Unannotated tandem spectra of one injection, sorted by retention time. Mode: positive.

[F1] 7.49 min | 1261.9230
326.1696(100), 204.1333(58), 120.0794(56), 315.1271(56), 741.3206(51),
794.3976(46), 183.1498(45), 631.3378(44), 907.4855(44), 314.1146(44),
136.0752(41), 454.2277(37), 795.4077(36), 129.1027(36), 244.0947(31),
1020.5789(30), 399.2060(30), 525.2684(29), 286.1195(28), 284.1217(28),
542.2251(26), 427.2001(25)

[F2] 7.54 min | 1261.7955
326.1703(100), 314.1202(75), 794.4000(65), 907.4867(54), 136.0743(52),
317.2159(51), 795.4098(50), 1091.6022(46), 315.1259(46), 284.1971(45),
454.2285(45), 129.1025(42), 517.2964(41), 242.1458(41), 429.1750(40),
183.1485(39), 525.2701(39), 204.1345(39), 631.3392(34), 1092.6093(34),
120.0817(31), 343.1973(30)

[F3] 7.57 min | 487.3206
487.3213(100), 445.2766(13), 446.2711(8), 351.2176(7), 234.1835(7),
430.0610(6), 232.1499(6), 295.1952(6), 272.9454(6), 428.2080(6),
249.0404(5), 342.1501(5), 483.5779(5), 125.0331(5), 363.3191(5),
390.1642(5), 211.0953(5), 113.0543(5), 175.1017(5), 243.8914(5),
290.9027(5), 109.9813(5)

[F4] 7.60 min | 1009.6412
120.0798(100), 136.0748(81), 314.1136(56), 315.1293(54), 244.0912(52),
284.1941(46), 326.1682(41), 183.1484(39), 525.2643(39), 794.3978(37),
428.2107(34), 129.1022(32), 183.1087(30), 258.1106(28), 171.1135(27),
157.1314(25), 204.1347(24), 478.1960(24), 454.2290(22), 557.2285(21),
114.0527(21), 263.1385(21)

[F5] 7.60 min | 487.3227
487.3220(100), 162.1123(28), 445.2882(20), 149.1349(14), 159.0129(13),
236.1802(12), 174.0721(11), 184.1104(11), 160.0447(11), 386.0134(11),
207.0628(11), 297.9081(11), 472.2451(11), 213.0202(10), 188.0939(10),
189.0629(10), 373.2292(10), 241.9211(10), 293.2875(10), 323.7016(10),
324.1703(9), 332.9762(9)

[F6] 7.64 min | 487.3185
487.3210(100), 162.1118(43), 215.0734(20), 204.0817(20), 305.8687(18),
222.0051(14), 227.0686(14), 143.0495(14), 359.1708(14), 251.0363(14),
161.9844(14), 199.1537(13), 184.1104(13), 273.8164(13), 428.2532(13),
331.2157(13), 129.0975(13), 215.1754(13), 225.0811(13), 466.1568(13),
181.0351(12), 154.1231(12)

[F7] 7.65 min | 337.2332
337.2346(100), 127.0357(21), 313.1987(16), 191.0853(16), 295.1909(14),
129.0501(14), 159.0030(14), 253.9485(13), 225.1171(13), 133.0688(13),
227.8361(12), 164.9936(12), 176.0340(12), 210.8989(12), 331.2084(12),
270.0338(12), 303.2150(12), 143.0067(12), 149.9735(12), 130.9949(11),
163.0041(11), 139.9379(11)

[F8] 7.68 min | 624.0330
622.0291(100), 540.0049(12), 477.9875(5)

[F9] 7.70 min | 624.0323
622.0290(100), 540.0045(12), 477.9889(5), 558.0141(4)

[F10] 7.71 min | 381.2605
381.2587(100), 171.0627(43), 173.0762(11), 197.0813(6), 62.0559(5),
172.0666(4), 229.1703(4), 331.2568(4), 150.9733(3), 156.9367(3),
200.0229(3), 313.2410(3), 332.2634(3), 233.9676(3), 291.9011(3),
339.1637(3), 105.0657(3), 159.0066(3), 173.1319(3), 170.1734(3),
208.9377(3), 251.9789(3)

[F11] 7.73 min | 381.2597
381.2585(100), 171.0620(69), 173.0759(18), 313.2480(6), 121.0971(6),
172.0646(6), 331.2270(5), 129.0231(5), 174.0806(5), 115.9579(5),
339.1418(4), 301.0039(4), 376.7976(4), 301.1798(4), 141.0264(4),
341.8487(4), 257.0273(4), 134.0727(3), 170.1501(3), 331.2607(3),
107.9499(3), 359.2613(3)

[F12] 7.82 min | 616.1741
616.1751(100), 557.1619(41), 558.1613(17), 437.1936(13), 177.1100(9),
557.2328(7), 162.1157(7), 614.1781(7), 559.1642(7), 555.1589(6),
102.0678(6), 498.1511(6), 168.1061(5), 159.1031(5), 265.1693(5),
299.1375(5), 330.1999(5), 195.0709(5), 129.1044(5), 149.0451(5),
232.1287(5), 245.9726(5)

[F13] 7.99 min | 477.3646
250.1762(100), 477.3641(45), 251.1790(16), 431.2489(7), 165.0914(6),
155.0325(6), 252.7778(6), 386.1679(6), 287.1684(5), 60.0631(5),
327.6871(5), 413.2976(5), 133.0619(5), 264.1603(5), 342.6907(5),
357.1916(5), 108.0883(5), 219.0886(5), 366.2195(5), 282.9832(5),
338.2052(5), 435.0950(5)

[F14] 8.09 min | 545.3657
545.3646(100), 184.0719(39), 131.0608(19), 421.7866(10), 98.9887(9),
102.9009(9), 239.1526(9), 405.0948(9), 244.1398(9), 117.8986(9),
148.0372(9), 162.0223(8), 185.0718(8), 277.0956(8), 289.0071(8),
419.2227(8), 152.0596(8), 319.2004(8), 129.0928(8), 150.9830(8),
133.0872(8), 308.9391(8)

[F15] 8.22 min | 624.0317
622.0287(100), 540.0043(12), 477.9876(6)

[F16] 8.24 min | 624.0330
622.0296(100), 540.0052(15), 477.9879(6), 558.0162(5)

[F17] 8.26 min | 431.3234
431.3241(100), 133.0653(16), 135.0804(11), 337.2086(11), 165.0897(11),
313.2056(10), 159.0304(8), 260.2143(8), 256.8775(8), 283.2041(8),
311.2178(8), 341.2719(8), 254.0784(8), 299.1204(7), 296.2430(7),
368.0859(7), 152.0596(7), 189.9988(7), 140.9980(7), 170.9959(7),
217.1130(7), 236.9813(7)

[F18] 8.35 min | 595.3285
335.1515(100), 353.1629(78), 317.1407(64), 595.3265(27), 336.1577(26),
318.1451(24), 337.2726(22), 354.1642(20), 133.0857(12), 338.2746(11),
177.1103(10), 540.2734(10), 199.0934(9), 283.0148(9), 539.2653(9),
337.1530(9), 319.1413(8), 481.3162(7), 210.1894(7), 301.1738(7),
147.1124(7), 356.2008(7)

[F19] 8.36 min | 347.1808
347.1816(100), 291.1211(32), 279.0844(11), 297.0975(10), 292.1284(8),
283.0969(8), 317.1368(7), 154.9509(7), 173.1135(7), 238.9160(7),
281.1226(7), 169.0809(7), 239.1403(7), 204.9999(7), 269.0351(6),
345.1199(6), 123.0759(6), 123.1200(6), 112.1178(6), 212.1015(6),
220.0871(6), 263.1188(6)

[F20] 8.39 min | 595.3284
335.1503(100), 317.1414(62), 353.1615(36), 595.3341(24), 133.0847(15),
539.2618(13), 336.1525(12), 337.2704(12), 313.2639(11), 540.2590(10),
337.2016(10), 169.0784(9), 354.1659(8), 323.1548(8), 318.1498(8),
146.0992(7), 306.1435(7), 337.1461(7), 577.3817(7), 283.0170(7),
301.1774(7), 164.9886(7)

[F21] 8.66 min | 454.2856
313.2688(100), 282.2737(26), 314.2713(24), 155.0071(6), 283.2738(4),
313.3305(4)

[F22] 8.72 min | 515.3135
459.2474(100), 104.1071(31), 313.2728(21), 146.9813(19), 478.3281(9),
460.2517(9), 184.0724(5), 162.9468(4)

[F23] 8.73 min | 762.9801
104.1072(100), 459.2490(76), 518.3205(57), 184.0764(31), 519.3216(25),
515.8122(22), 478.3239(20), 460.2451(19), 515.3095(17), 496.3370(15),
762.9840(12), 516.3103(11), 658.2731(11), 485.7735(10), 359.1758(9),
314.2739(8), 479.3268(8), 478.2657(8), 313.2695(8), 220.0024(7),
219.1188(7), 487.7719(7)

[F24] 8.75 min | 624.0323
622.0287(100), 540.0055(11), 477.9887(5), 558.0161(4)

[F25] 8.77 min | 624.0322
622.0288(100), 540.0045(12), 477.9872(5), 558.0150(5)

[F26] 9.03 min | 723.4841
723.4807(100), 177.1107(14), 144.0751(14), 243.1347(13), 166.0885(10),
490.7559(9), 129.1025(9), 102.0664(9), 187.1138(9), 71.0056(9),
179.1008(9), 188.1021(9), 249.7908(9), 447.1956(9), 113.0522(8),
137.0653(8), 452.1484(8), 503.6715(8), 225.7677(8), 317.1801(8),
717.1868(8), 133.0878(8)

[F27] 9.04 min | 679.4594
679.4581(100), 133.0858(19), 104.1074(15), 102.0699(14), 544.3419(12),
485.2661(12), 175.0939(10), 124.0815(10), 144.0765(10), 246.1162(9),
139.0341(9), 621.0702(9), 115.0733(9), 147.0305(9), 407.1662(8),
210.1192(8), 233.1323(8), 393.2133(8), 486.5683(8), 310.1213(8),
130.1024(8), 284.9933(8)

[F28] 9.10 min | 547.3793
547.3800(100), 184.0733(20), 102.0672(7), 104.1071(7), 150.9457(7),
485.2644(6), 487.2178(6), 177.1150(6), 498.2661(6), 328.1589(5),
196.1024(5), 160.1203(5), 184.1037(5), 120.9638(5), 210.1233(5),
477.3173(5), 303.0215(4), 328.1949(4), 170.9679(4), 253.1163(4),
431.0512(4), 124.9999(4)

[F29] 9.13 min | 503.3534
503.3525(100), 335.1709(11), 501.3561(11), 195.0016(9), 151.0035(9),
313.0265(8), 240.9498(7), 316.2350(7), 357.0943(7), 166.0619(7),
141.1067(7), 343.3205(7), 491.7472(7), 405.4313(6), 123.1157(6),
216.0599(6), 109.0774(6), 155.0079(5), 445.2095(5), 172.1499(5),
480.3663(5), 104.1058(5)

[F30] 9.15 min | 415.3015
415.3014(100), 154.9326(12), 136.9189(10), 369.1566(10), 351.1436(8),
172.9593(7), 198.0333(6), 319.1982(6), 172.9398(6), 137.1001(6),
143.1089(5), 139.9779(5), 93.0697(5), 162.9903(5), 145.1110(5),
129.0750(5), 175.0386(5), 301.2158(5), 369.3455(5), 370.1656(5),
164.1063(5), 236.0672(5)

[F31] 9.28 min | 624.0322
622.0287(100), 540.0039(11), 477.9892(4)

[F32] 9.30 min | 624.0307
622.0289(100), 540.0040(13), 477.9878(5)

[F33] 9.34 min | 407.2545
169.0254(100), 113.0003(88), 94.9890(13), 250.1405(12), 209.0988(9),
109.1096(7), 114.0054(7), 151.0158(7), 170.0255(6), 209.9678(6),
254.1515(6), 149.0307(6), 139.0122(6), 383.1486(6), 169.0655(6),
296.1474(6), 177.0881(5), 398.2392(5), 191.1295(5), 279.1379(5),
149.0622(5), 157.0091(5)

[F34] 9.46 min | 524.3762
184.0748(100), 104.1084(19), 524.3765(16), 341.3073(10), 185.0779(7),
125.0014(6), 506.3634(5)

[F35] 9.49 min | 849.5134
313.2685(100), 169.0234(83), 407.2507(27), 314.2722(22), 187.0329(11),
112.9976(9), 408.2517(8), 170.0271(5)

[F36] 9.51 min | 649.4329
649.4324(100), 375.2372(8), 184.0684(6), 133.0834(6), 166.0857(6),
307.2521(5), 188.0995(5), 301.1275(4), 419.2051(3), 155.0934(3),
104.1119(3), 373.1877(3), 552.3099(3), 243.2128(3), 313.2635(3),
340.1634(3), 110.0684(3), 372.1732(3), 168.0989(3), 479.2406(3),
547.2515(3), 350.0744(3)

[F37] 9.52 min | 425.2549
313.2652(100), 169.0217(79), 112.9972(69), 314.2682(19), 187.0314(10),
257.2390(4), 315.2696(4)

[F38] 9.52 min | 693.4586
693.4586(100), 133.0810(8), 177.1082(8), 144.0727(7), 169.0238(7),
301.1371(5), 469.2195(5), 539.9846(5), 396.2134(5), 381.6858(4),
234.8936(4), 147.1197(4), 313.2712(4), 558.7973(4), 110.0705(4),
111.0717(4), 173.1358(4), 190.1096(4), 198.1099(4), 315.2776(4),
365.9641(4), 395.2821(4)

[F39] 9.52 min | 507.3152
507.3157(100), 150.9429(16), 168.9522(13), 224.9752(9), 242.9874(8),
136.9310(7), 449.1813(7), 463.1990(6), 481.2042(6), 464.2008(5),
389.2489(4), 190.9766(4), 234.1417(4), 395.9919(4), 389.1562(4),
235.1191(4), 264.1188(4), 209.0048(4), 460.1488(4), 154.9845(4),
338.1574(4), 135.1097(3)

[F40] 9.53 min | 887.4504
887.4472(100), 313.2643(81), 463.2071(34), 557.1821(32), 575.1995(29),
649.2245(20), 449.1861(20), 469.2184(17), 701.4230(17), 467.1964(16),
599.2039(16), 133.0809(16), 318.9567(16), 585.1703(15), 307.2558(15),
855.4330(15), 155.0928(14), 613.2073(14), 242.9818(14), 856.4200(14),
524.5214(14), 869.4396(14)

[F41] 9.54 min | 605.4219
605.4214(100), 342.3092(7), 175.0991(6), 184.0725(6), 341.3056(5),
421.2521(4), 177.1073(3), 301.1365(3), 469.2310(3), 168.1337(3),
109.1019(3), 254.1893(3), 124.0836(3), 508.2947(3), 218.0982(3),
102.0677(3), 113.0649(3), 133.0874(2), 177.1646(2), 298.0899(2),
145.0941(2), 146.0941(2)

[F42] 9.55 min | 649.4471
649.4489(100), 375.2470(14), 184.0721(11), 221.1389(11), 129.1051(9),
144.0808(9), 301.1395(7), 338.1577(6), 361.0682(6), 512.9437(5),
541.9525(5), 242.9890(5), 171.1160(5), 334.1234(5), 100.0456(5),
104.0677(5), 369.2571(5), 370.2399(5), 376.2075(5), 209.0929(5),
169.0342(4), 219.2122(4)

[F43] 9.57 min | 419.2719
419.2736(100), 171.0597(10), 98.9794(7), 294.0967(6), 309.1017(6),
417.2935(6), 232.0547(5), 355.1942(5), 338.2034(5), 333.1594(5),
121.0680(5), 315.2109(5), 333.1122(5), 383.2162(5), 208.1701(5),
114.0896(5), 292.1195(5), 332.2194(5), 177.0869(5), 253.1938(5),
403.3184(5), 69.9372(5)

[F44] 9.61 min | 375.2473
375.2470(100), 145.9615(11), 185.9020(11), 173.0551(11), 249.1019(10),
169.1059(10), 290.1625(10), 140.9996(9), 162.0645(9), 143.0345(9),
373.2004(9), 163.0123(8), 195.0699(8), 266.0815(8), 296.8370(8),
341.1966(8), 223.1249(8), 203.0143(8), 337.1697(8), 149.0200(7),
263.0842(7), 339.2058(7)

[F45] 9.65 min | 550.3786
184.0703(100), 104.1056(31), 550.3766(16), 449.1851(12), 258.0995(10),
210.9660(9), 532.3628(8), 367.3118(7), 463.2001(7), 471.2028(6),
185.0721(6), 124.9972(6), 323.2500(6), 206.9758(6), 301.1385(6),
202.9566(6), 341.3070(5), 166.0747(5), 152.0531(5), 242.9907(5),
156.0697(5), 375.1940(5)

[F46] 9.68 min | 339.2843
339.2861(100), 159.1109(91), 135.1144(73), 71.0534(52), 271.9058(52),
163.1485(46), 268.2048(44), 293.2912(44), 266.2486(44), 108.0872(43),
168.9809(43), 251.1817(41), 165.0965(41), 150.1278(40), 213.0383(39),
217.0726(38), 149.0750(38), 222.2783(38), 304.0985(38), 194.1482(37),
169.0532(36), 267.1283(36)

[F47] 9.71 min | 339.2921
339.2875(100), 301.1448(54), 135.1174(41), 99.0470(30), 151.0823(28),
256.1224(27), 107.0565(27), 149.1364(26), 136.9316(25), 95.0873(25),
177.0209(24), 337.6861(23), 108.0894(23), 279.1072(23), 151.0236(22),
83.0214(21), 151.1458(21), 298.9825(21), 125.9496(21), 159.1172(21),
166.1206(21), 195.0507(21)

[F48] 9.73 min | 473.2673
473.2676(100), 339.2909(56), 134.9822(35), 209.0194(20), 379.2854(14),
340.2953(11), 341.2955(7), 121.1005(6), 186.9633(6), 123.1152(6),
380.2900(5), 455.2617(5), 441.2406(5), 342.2963(4), 210.0215(4),
149.1349(4), 176.9928(4), 471.2366(3), 109.0990(3), 163.1493(3),
169.0297(3), 251.1837(3)

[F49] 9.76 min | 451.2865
339.2926(100), 169.0278(95), 113.0011(51), 340.2961(22), 187.0379(7),
109.1019(5), 135.1185(5), 170.0305(5), 121.1026(5), 265.2538(4)

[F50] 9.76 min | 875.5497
169.0275(100), 339.2918(68), 313.2764(61), 407.2590(20), 340.2969(15),
433.2758(14), 314.2787(13), 187.0388(10), 447.2524(9), 113.0000(8),
408.2652(6), 448.2560(5), 170.0309(5), 283.2657(5)

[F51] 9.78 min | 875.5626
169.0298(100), 313.2809(78), 339.2985(74), 407.2653(21), 340.3004(20),
433.2794(18), 187.0414(16), 113.0025(14), 314.2814(14), 447.2538(9),
408.2717(6), 170.0321(4), 427.2185(4), 469.2451(4), 448.2629(4)

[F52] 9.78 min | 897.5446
473.2754(100), 447.2581(71), 339.2973(67), 169.0301(60), 474.2763(22),
433.2817(21), 448.2600(19), 113.0030(14), 134.9846(13), 340.3027(10),
187.0403(8), 265.2576(6), 209.0250(5)

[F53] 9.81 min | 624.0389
622.0372(100), 540.0115(11), 477.9948(6), 558.0227(4)

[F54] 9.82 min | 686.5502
459.3593(100), 460.3615(30), 250.1786(12), 461.3582(6), 459.4229(4)

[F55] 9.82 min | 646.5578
210.1876(100), 227.2156(54), 402.3380(50), 133.0857(39), 211.1921(29),
309.2853(28), 102.0679(26), 283.2602(26), 177.1125(24), 375.3301(24),
149.1333(22), 184.0746(22), 228.2168(19), 137.0996(19), 284.2709(19),
126.0482(18), 629.5414(18), 354.2051(18), 386.3206(17), 356.3257(17),
630.5305(16), 311.2570(16)

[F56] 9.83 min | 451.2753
169.0240(100), 339.2849(90), 112.9986(56), 340.2874(21), 187.0339(11),
135.1138(8), 121.0996(6), 109.1002(5), 265.2493(5), 247.2370(5),
170.0275(4)

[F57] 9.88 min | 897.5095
473.2581(100), 339.2832(92), 447.2401(78), 169.0244(67), 433.2644(38),
474.2586(21), 448.2481(19), 369.2944(13), 265.2498(12), 134.9788(11),
340.2864(10), 897.5110(10), 187.0336(9), 489.2192(9), 476.2059(9),
313.2723(8), 561.2273(8), 865.4455(8), 788.6378(7), 337.2744(7),
215.7950(6), 879.4862(6)

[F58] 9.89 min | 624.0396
622.0365(100), 540.0115(13), 477.9919(5)

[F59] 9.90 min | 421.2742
169.0273(100), 113.0000(73), 313.2756(16), 170.0262(12), 419.3149(12),
179.8519(10), 258.0609(10), 151.9489(9), 98.9860(9), 170.9414(9),
212.1506(9), 210.1784(9), 99.9475(8), 203.0209(8), 165.0928(8),
231.0971(8), 257.2569(8), 265.2638(8), 168.9590(8), 175.1118(8),
141.0022(8), 241.0778(8)

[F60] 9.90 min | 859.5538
169.0275(100), 339.2913(67), 433.2728(21), 340.2924(12), 113.0035(11),
559.2929(11), 187.0375(9), 447.2523(9), 409.2663(9), 453.2385(8),
170.0314(7), 265.2519(6), 341.3008(6), 250.1762(6), 309.2826(5),
411.2897(5), 297.2788(4), 313.2746(4), 133.0879(4), 300.2953(4)

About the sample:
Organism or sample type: Homo sapiens
MS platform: maXis
Material: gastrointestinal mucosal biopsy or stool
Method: aqueous extract, maXis
Project: Human dataset
Accession: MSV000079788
